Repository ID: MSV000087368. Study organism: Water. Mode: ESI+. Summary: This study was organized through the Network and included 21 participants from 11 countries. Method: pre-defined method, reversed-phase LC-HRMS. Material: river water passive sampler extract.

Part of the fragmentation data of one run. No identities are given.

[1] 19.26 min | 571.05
Peak m/z: 89.056; 133.083; 164.917; 177.108; 177.112; 415.248; 415.257; 415.263; 416.247; 511.328; 515.256; 515.269; 531.225; 531.231; 531.241; 531.254; 531.299; 532.254; 547.200; 547.210; 559.269; 559.279; 559.285; 559.299; 560.288; 560.302
int: 40; 100; 35; 47; 26; 69; 76; 53; 19; 24; 36; 27; 27; 44; 42; 37; 25; 22; 19; 20; 23; 31; 30; 26; 20; 19

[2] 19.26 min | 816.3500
Peak m/z: 89.058; 133.085; 177.112; 221.136; 355.069; 459.266; 459.284; 460.284; 644.503; 645.494; 649.462; 650.443; 665.422; 666.436; 667.433; 673.427; 685.348; 711.382; 743.480; 769.432; 791.168
int: 36; 100; 56; 16; 18; 40; 52; 19; 76; 35; 55; 26; 64; 33; 18; 18; 15; 21; 19; 16; 16

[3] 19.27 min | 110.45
Peak m/z: 51.022; 53.037; 55.017; 55.019; 55.052; 57.032; 57.068; 58.064; 59.072; 62.927; 62.960; 64.925; 65.036; 66.032; 67.052; 69.044; 69.067; 69.069; 77.037; 79.053; 80.049; 80.972; 81.068; 81.071; 91.053; 93.043; 96.079; 103.953
int: 17; 8; 7; 5; 35; 6; 6; 100; 23; 43; 5; 11; 35; 8; 29; 6; 7; 6; 28; 24; 5; 19; 10; 6; 29; 15; 5; 5

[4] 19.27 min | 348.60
Peak m/z: 57.067; 81.067; 89.058; 91.051; 98.981; 164.923; 180.889; 192.099; 203.051; 210.109; 211.109; 304.260; 324.332; 326.961; 327.078; 331.214; 335.122; 340.354
int: 13; 13; 15; 14; 24; 28; 14; 36; 23; 100; 21; 20; 38; 14; 29; 13; 14; 36

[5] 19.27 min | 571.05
Peak m/z: 89.058; 133.084; 164.915; 164.923; 177.110; 415.251; 416.256; 511.354; 515.256; 519.183; 531.244; 533.246; 547.220; 551.274; 559.286; 561.389
int: 52; 100; 24; 25; 44; 36; 18; 19; 25; 18; 45; 21; 30; 21; 45; 18

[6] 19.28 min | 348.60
Peak m/z: 57.069; 98.981; 109.101; 133.100; 164.917; 164.921; 164.924; 186.906; 192.097; 203.049; 210.107; 210.111; 211.109; 211.113; 304.258; 304.265; 324.322; 324.327; 324.337; 326.964; 326.969; 327.081; 331.209; 335.116; 335.122; 340.351; 340.361; 340.366
int: 19; 21; 16; 16; 31; 25; 36; 22; 42; 18; 100; 91; 19; 17; 34; 20; 36; 40; 17; 28; 22; 27; 24; 17; 21; 24; 29; 26

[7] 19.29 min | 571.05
Peak m/z: 89.056; 133.084; 164.919; 177.110; 415.251; 416.256; 515.256; 519.183; 531.231; 532.258; 547.224; 559.289
int: 40; 100; 37; 50; 76; 28; 33; 29; 58; 29; 35; 42

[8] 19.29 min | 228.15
Peak m/z: 55.050; 55.053; 55.056; 57.068; 58.063; 67.052; 67.055; 69.067; 77.036; 79.052; 81.067; 88.071; 88.074; 91.053; 91.057; 93.068; 95.084; 105.066; 105.069; 107.045; 107.049; 109.100; 119.084; 131.083; 133.100; 155.069; 215.124; 215.128
int: 68; 100; 57; 96; 37; 66; 45; 49; 72; 75; 59; 44; 36; 65; 44; 96; 64; 42; 45; 39; 49; 46; 37; 37; 35; 52; 38; 40

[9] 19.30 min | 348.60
Peak m/z: 57.070; 98.982; 121.099; 164.915; 164.919; 164.926; 192.093; 192.099; 203.051; 210.107; 210.111; 211.113; 304.255; 304.265; 324.329; 324.334; 326.959; 326.966; 327.075; 330.341; 331.212; 332.326; 332.334; 335.127; 340.346; 340.351; 340.364; 340.390
int: 20; 42; 21; 24; 41; 20; 22; 26; 21; 98; 100; 22; 20; 22; 38; 24; 24; 16; 33; 16; 23; 17; 17; 16; 24; 20; 24; 16

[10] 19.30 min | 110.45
Peak m/z: 50.013; 51.022; 53.038; 55.016; 55.053; 55.057; 57.032; 57.066; 57.068; 58.064; 59.072; 62.927; 62.960; 64.925; 65.037; 66.033; 67.052; 67.057; 69.041; 69.067; 77.037; 79.052; 80.048; 80.972; 81.068; 91.053; 93.045; 103.953
int: 6; 19; 9; 8; 52; 9; 6; 5; 6; 100; 29; 37; 5; 11; 35; 8; 38; 14; 5; 6; 31; 28; 5; 19; 10; 32; 17; 6

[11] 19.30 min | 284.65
Peak m/z: 57.067; 57.069; 67.053; 69.067; 69.069; 71.085; 81.069; 83.081; 93.068; 95.083; 97.099; 105.069; 107.081; 109.098; 119.087; 121.099; 135.112; 149.018; 149.021; 149.026; 164.915; 164.923; 201.044; 201.054; 250.963; 279.092; 279.097; 282.274
int: 84; 91; 47; 73; 100; 46; 63; 41; 60; 52; 53; 57; 45; 50; 41; 48; 49; 64; 94; 77; 62; 63; 97; 56; 51; 53; 55; 47

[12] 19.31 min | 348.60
Peak m/z: 57.067; 89.057; 98.981; 109.100; 135.117; 164.921; 184.887; 186.907; 192.099; 203.049; 210.107; 304.258; 324.324; 325.331; 326.966; 327.083; 328.082; 331.206; 332.329; 340.361
int: 16; 16; 23; 14; 12; 20; 15; 13; 29; 16; 100; 20; 37; 13; 21; 33; 12; 12; 16; 20
